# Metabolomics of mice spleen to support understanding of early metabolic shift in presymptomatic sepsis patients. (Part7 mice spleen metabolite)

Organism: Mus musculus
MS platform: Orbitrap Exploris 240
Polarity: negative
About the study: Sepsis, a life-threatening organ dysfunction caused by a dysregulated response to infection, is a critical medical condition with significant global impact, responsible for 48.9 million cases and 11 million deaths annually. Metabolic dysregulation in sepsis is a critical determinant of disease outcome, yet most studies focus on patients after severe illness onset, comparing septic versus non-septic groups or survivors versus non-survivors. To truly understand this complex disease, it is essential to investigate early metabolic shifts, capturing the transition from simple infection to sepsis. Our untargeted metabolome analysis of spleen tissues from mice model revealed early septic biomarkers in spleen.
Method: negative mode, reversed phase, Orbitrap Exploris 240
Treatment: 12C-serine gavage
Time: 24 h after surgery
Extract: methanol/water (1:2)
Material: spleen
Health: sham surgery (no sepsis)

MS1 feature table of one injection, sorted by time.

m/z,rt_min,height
142.929,14.61,5.1e4
131.935,14.61,4.8e4
197.924,14.61,4.4e4
86.947,14.61,4.4e4
229.862,14.61,3.8e4
131.944,14.61,3.7e4
418.846,14.61,3.3e4
793.689,14.61,3.3e4
292.883,14.61,3.3e4
199.887,14.62,4.0e4
340.203,14.62,3.6e4
455.787,14.62,3.4e4
450.843,14.62,3.2e4
657.717,14.63,4.3e4
278.890,14.63,4.1e4
290.890,14.63,3.7e4
208.977,14.63,3.7e4
320.834,14.63,3.5e4
230.905,14.63,3.5e4
147.942,14.63,3.4e4
262.858,14.63,3.1e4
672.780,14.64,4.7e4
397.138,14.64,4.2e4
355.849,14.64,3.5e4
333.865,14.64,3.2e4
193.839,14.66,4.0e4
285.853,14.66,4.0e4
398.887,14.66,3.1e4
191.932,14.67,4.4e4
327.831,14.68,4.7e4
236.879,14.68,3.4e4
204.018,14.69,3.8e4
130.984,14.71,3.4e4
327.906,14.71,3.3e4
308.864,14.72,5.3e4
276.896,14.72,3.7e4
260.902,14.72,3.4e4
224.909,14.72,3.3e4
157.881,14.72,3.1e4
538.801,14.73,3.9e4
248.922,14.73,3.7e4
594.838,14.73,3.3e4
325.907,14.74,3.5e4
591.763,14.74,3.4e4
186.934,14.74,3.2e4
154.974,14.75,4.0e4
414.851,14.75,3.8e4
204.974,14.75,3.3e4
199.851,14.78,6.7e4
201.867,14.78,6.2e4
222.841,14.78,4.5e4
669.749,14.78,3.7e4
220.945,14.78,3.5e4
225.799,14.78,3.5e4
624.707,14.78,3.4e4
162.934,14.79,4.4e4
342.825,14.79,3.9e4
367.877,14.79,3.7e4
116.907,14.79,3.4e4
384.874,14.79,3.3e4
527.808,14.80,3.6e4
328.891,14.80,3.6e4
246.908,14.80,3.4e4
340.203,14.80,3.2e4
557.815,14.81,3.3e4
561.865,14.82,3.9e4
556.720,14.83,3.5e4
455.786,14.83,3.4e4
462.879,14.84,6.1e4
778.710,14.84,3.4e4
522.776,14.84,3.2e4
344.864,14.84,3.2e4
517.779,14.84,3.2e4
610.810,14.85,3.9e4
602.765,14.85,3.8e4
199.887,14.86,3.6e4
178.961,14.88,3.8e4
142.929,14.90,4.1e4
159.887,14.91,3.3e4
318.798,14.92,3.4e4
284.878,14.93,5.0e4
754.077,14.94,3.1e4
